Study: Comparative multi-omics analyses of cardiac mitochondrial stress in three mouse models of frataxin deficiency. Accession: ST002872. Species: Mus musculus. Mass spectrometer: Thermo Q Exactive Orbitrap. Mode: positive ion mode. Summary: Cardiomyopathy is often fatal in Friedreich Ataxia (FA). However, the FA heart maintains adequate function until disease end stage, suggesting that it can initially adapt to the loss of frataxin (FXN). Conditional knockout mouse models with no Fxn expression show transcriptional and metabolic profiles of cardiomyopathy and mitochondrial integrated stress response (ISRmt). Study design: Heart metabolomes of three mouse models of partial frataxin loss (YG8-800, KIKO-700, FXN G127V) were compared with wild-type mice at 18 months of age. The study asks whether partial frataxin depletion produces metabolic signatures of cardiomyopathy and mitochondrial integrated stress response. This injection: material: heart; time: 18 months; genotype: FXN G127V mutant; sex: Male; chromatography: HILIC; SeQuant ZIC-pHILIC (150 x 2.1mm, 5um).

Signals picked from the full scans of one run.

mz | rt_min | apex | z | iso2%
169.061 | 6.17 | 2.5e4 | - | -
232.049 | 6.19 | 1.9e5 | 1 | -
225.030 | 6.19 | 1.4e5 | - | -
267.111 | 6.19 | 1.4e5 | - | -
263.136 | 6.19 | 6.8e4 | - | -
204.995 | 6.19 | 4.2e4 | - | -
374.265 | 6.19 | 3.9e4 | - | -
126.022 | 6.19 | 2.9e4 | - | -
176.071 | 6.19 | 2.8e4 | - | -
219.047 | 6.19 | 2.8e4 | - | -
333.140 | 6.19 | 2.7e4 | - | -
138.103 | 6.19 | 2.7e4 | - | -
74.096 | 6.21 | 2.2e5 | - | -
72.081 | 6.21 | 9.9e4 | - | -
184.003 | 6.21 | 5.3e4 | - | -
197.027 | 6.21 | 4.5e4 | - | -
434.196 | 6.21 | 4.4e4 | - | -
213.004 | 6.21 | 3.6e4 | - | -
198.168 | 6.21 | 3.5e4 | - | -
208.025 | 6.21 | 3.3e4 | - | -
352.171 | 6.21 | 3.3e4 | - | -
126.091 | 6.21 | 2.7e4 | - | -
175.045 | 6.23 | 2.0e5 | 1 | 17
216.072 | 6.23 | 1.6e5 | - | -
142.086 | 6.23 | 1.2e5 | - | -
191.023 | 6.23 | 8.2e4 | - | -
368.149 | 6.23 | 5.3e4 | - | -
281.029 | 6.23 | 4.6e4 | - | -
218.069 | 6.23 | 3.0e4 | - | -
229.139 | 6.25 | 2.4e5 | - | -
182.104 | 6.25 | 1.3e5 | - | -
137.039 | 6.25 | 5.7e4 | - | -
759.222 | 6.25 | 5.4e4 | - | -
229.198 | 6.25 | 5.4e4 | - | -
229.065 | 6.25 | 4.6e4 | - | -
119.035 | 6.25 | 4.0e4 | - | -
311.083 | 6.25 | 3.6e4 | - | -
297.007 | 6.25 | 3.5e4 | - | -
220.133 | 6.25 | 3.0e4 | - | -
196.994 | 6.25 | 2.6e4 | - | -
125.083 | 6.25 | 2.5e4 | - | -
137.040 | 6.28 | 1.5e5 | - | -
241.228 | 6.28 | 6.3e4 | - | -
147.055 | 6.28 | 4.0e4 | - | -
308.170 | 6.28 | 3.8e4 | - | -
106.046 | 6.28 | 3.3e4 | - | -
360.195 | 6.28 | 2.9e4 | - | -
317.017 | 6.30 | 9.0e4 | - | -
137.053 | 6.30 | 7.8e4 | - | -
202.991 | 6.30 | 4.9e4 | - | -
147.076 | 6.30 | 3.2e4 | - | -
162.128 | 6.32 | 3.6e4 | - | -
301.039 | 6.34 | 3.1e4 | - | -
127.061 | 6.34 | 3.0e4 | - | -
98.060 | 6.34 | 2.8e4 | - | -
312.028 | 6.34 | 2.6e4 | - | -
260.062 | 6.36 | 1.5e5 | 1 | -
235.014 | 6.36 | 1.0e5 | - | -
374.027 | 6.36 | 9.8e4 | - | -
222.037 | 6.36 | 7.1e4 | - | -
271.002 | 6.36 | 6.9e4 | - | -
311.040 | 6.36 | 6.0e4 | - | -
181.039 | 6.36 | 5.5e4 | - | -
160.062 | 6.36 | 5.3e4 | - | -
196.064 | 6.36 | 5.1e4 | - | -
347.008 | 6.36 | 4.4e4 | - | -
348.070 | 6.36 | 4.4e4 | - | -
317.048 | 6.36 | 3.9e4 | - | -
292.972 | 6.36 | 3.6e4 | - | -
209.102 | 6.36 | 2.8e4 | - | -
133.076 | 6.36 | 2.7e4 | - | -
338.999 | 6.36 | 2.5e4 | - | -
279.069 | 6.38 | 2.3e5 | 1 | 16
295.046 | 6.38 | 2.2e5 | - | -
371.052 | 6.38 | 1.8e5 | - | -
355.075 | 6.38 | 1.2e5 | - | -
160.025 | 6.38 | 1.1e5 | - | -
298.021 | 6.38 | 9.2e4 | - | -
282.043 | 6.38 | 6.4e4 | - | -
224.038 | 6.38 | 5.7e4 | - | -
231.084 | 6.38 | 4.8e4 | - | -
240.109 | 6.38 | 4.8e4 | - | -
255.024 | 6.38 | 4.2e4 | - | -
218.045 | 6.38 | 3.9e4 | - | -
396.008 | 6.38 | 3.0e4 | - | -
114.128 | 6.38 | 2.9e4 | - | -
166.123 | 6.40 | 8.3e4 | - | -
358.049 | 6.40 | 4.8e4 | - | -
244.006 | 6.40 | 4.6e4 | - | -
296.063 | 6.40 | 4.0e4 | - | -
393.034 | 6.40 | 3.7e4 | - | -
201.052 | 6.40 | 3.5e4 | - | -
114.063 | 6.40 | 2.9e4 | - | -
832.239 | 6.40 | 2.8e4 | - | -
192.105 | 6.40 | 2.8e4 | - | -
155.045 | 6.40 | 2.7e4 | - | -
123.092 | 6.40 | 2.7e4 | - | -
102.066 | 6.42 | 2.7e5 | - | -
104.107 | 6.42 | 1.9e5 | - | -
154.072 | 6.42 | 1.0e5 | - | -
121.072 | 6.42 | 6.0e4 | - | -
127.123 | 6.42 | 3.7e4 | - | -
210.112 | 6.42 | 2.3e4 | - | -
168.066 | 6.45 | 4.2e4 | - | -
320.041 | 6.45 | 3.6e4 | - | -
204.123 | 6.45 | 2.7e4 | - | -
126.022 | 6.45 | 2.5e4 | - | -
279.015 | 6.47 | 9.3e4 | - | -
159.043 | 6.47 | 3.1e4 | - | -
147.092 | 6.47 | 2.3e4 | - | -
183.113 | 6.47 | 2.3e4 | - | -
178.086 | 6.49 | 2.0e5 | - | -
165.114 | 6.49 | 9.8e4 | - | -
159.008 | 6.49 | 8.6e4 | - | -
139.098 | 6.49 | 4.9e4 | - | -
238.020 | 6.49 | 4.4e4 | - | -
202.079 | 6.49 | 3.8e4 | - | -
319.991 | 6.49 | 3.0e4 | - | -
157.109 | 6.49 | 3.0e4 | - | -
202.067 | 6.49 | 2.9e4 | - | -
196.984 | 6.49 | 2.8e4 | - | -
146.060 | 6.49 | 2.8e4 | - | -
247.064 | 6.51 | 8.0e4 | - | -
244.089 | 6.53 | 2.9e5 | 1 | 17
219.040 | 6.53 | 2.5e5 | - | -
111.537 | 6.53 | 5.0e4 | - | -
189.062 | 6.53 | 4.8e4 | - | -
258.025 | 6.53 | 4.3e4 | - | -
205.040 | 6.53 | 4.3e4 | - | -
206.037 | 6.53 | 3.6e4 | - | -
265.139 | 6.53 | 3.5e4 | - | -
143.030 | 6.53 | 3.3e4 | - | -
263.042 | 6.53 | 3.2e4 | - | -
153.102 | 6.53 | 3.2e4 | - | -
191.082 | 6.53 | 2.9e4 | - | -
182.081 | 6.55 | 2.2e5 | 1 | -
244.035 | 6.55 | 1.7e5 | - | -
260.067 | 6.55 | 1.3e5 | - | -
236.022 | 6.55 | 1.3e5 | - | -
181.039 | 6.55 | 1.1e5 | - | -
210.149 | 6.55 | 9.2e4 | - | -
122.547 | 6.55 | 8.6e4 | - | -
121.040 | 6.55 | 8.5e4 | - | -
217.016 | 6.55 | 7.9e4 | - | -
183.073 | 6.55 | 7.1e4 | - | -
239.051 | 6.55 | 5.9e4 | - | -
122.554 | 6.55 | 5.6e4 | - | -
228.058 | 6.55 | 5.5e4 | - | -
186.995 | 6.55 | 5.5e4 | - | -
222.043 | 6.55 | 4.3e4 | - | -
260.055 | 6.55 | 3.7e4 | - | -
194.996 | 6.55 | 3.6e4 | - | -
190.123 | 6.55 | 3.5e4 | - | -
263.095 | 6.55 | 3.2e4 | - | -
217.104 | 6.55 | 3.2e4 | - | -
219.013 | 6.55 | 3.2e4 | - | -
393.297 | 6.55 | 3.1e4 | - | -
300.035 | 6.55 | 3.1e4 | - | -
222.149 | 6.55 | 3.1e4 | - | -
123.040 | 6.55 | 3.0e4 | - | -
153.077 | 6.55 | 2.7e4 | - | -
199.144 | 6.55 | 2.6e4 | - | -
204.027 | 6.55 | 2.6e4 | - | -
273.167 | 6.55 | 2.4e4 | - | -
186.112 | 6.55 | 2.4e4 | - | -
179.090 | 6.55 | 2.3e4 | - | -
220.045 | 6.58 | 9.7e4 | - | -
225.033 | 6.58 | 8.5e4 | - | -
228.098 | 6.58 | 8.2e4 | - | -
200.046 | 6.58 | 4.7e4 | - | -
135.055 | 6.58 | 4.3e4 | - | -
106.086 | 6.58 | 2.7e4 | - | -
175.990 | 6.58 | 2.4e4 | - | -
137.107 | 6.58 | 2.3e4 | - | -
241.011 | 6.60 | 5.3e4 | - | -
164.107 | 6.60 | 3.4e4 | - | -
266.006 | 6.60 | 3.3e4 | - | -
200.128 | 6.62 | 1.4e5 | - | -
144.096 | 6.62 | 1.1e5 | - | -
182.190 | 6.62 | 2.3e4 | - | -
120.102 | 6.64 | 6.8e4 | - | -
140.071 | 6.64 | 4.1e4 | - | -
148.060 | 6.64 | 3.9e4 | - | -
80.948 | 6.64 | 2.8e4 | - | -
329.006 | 6.66 | 5.0e4 | - | -
286.151 | 6.66 | 4.3e4 | - | -
186.099 | 6.66 | 4.1e4 | - | -
207.124 | 6.66 | 3.6e4 | - | -
238.987 | 6.66 | 3.4e4 | - | -
114.070 | 6.66 | 3.0e4 | - | -
106.046 | 6.66 | 2.8e4 | - | -
353.087 | 6.66 | 2.2e4 | - | -
338.967 | 6.66 | 2.2e4 | - | -
112.051 | 6.68 | 2.4e5 | - | -
162.076 | 6.68 | 2.1e5 | - | -
180.102 | 6.68 | 4.6e4 | - | -
297.007 | 6.68 | 4.4e4 | - | -
223.052 | 6.68 | 4.3e4 | - | -
685.203 | 6.68 | 3.0e4 | - | -
188.128 | 6.68 | 2.7e4 | - | -
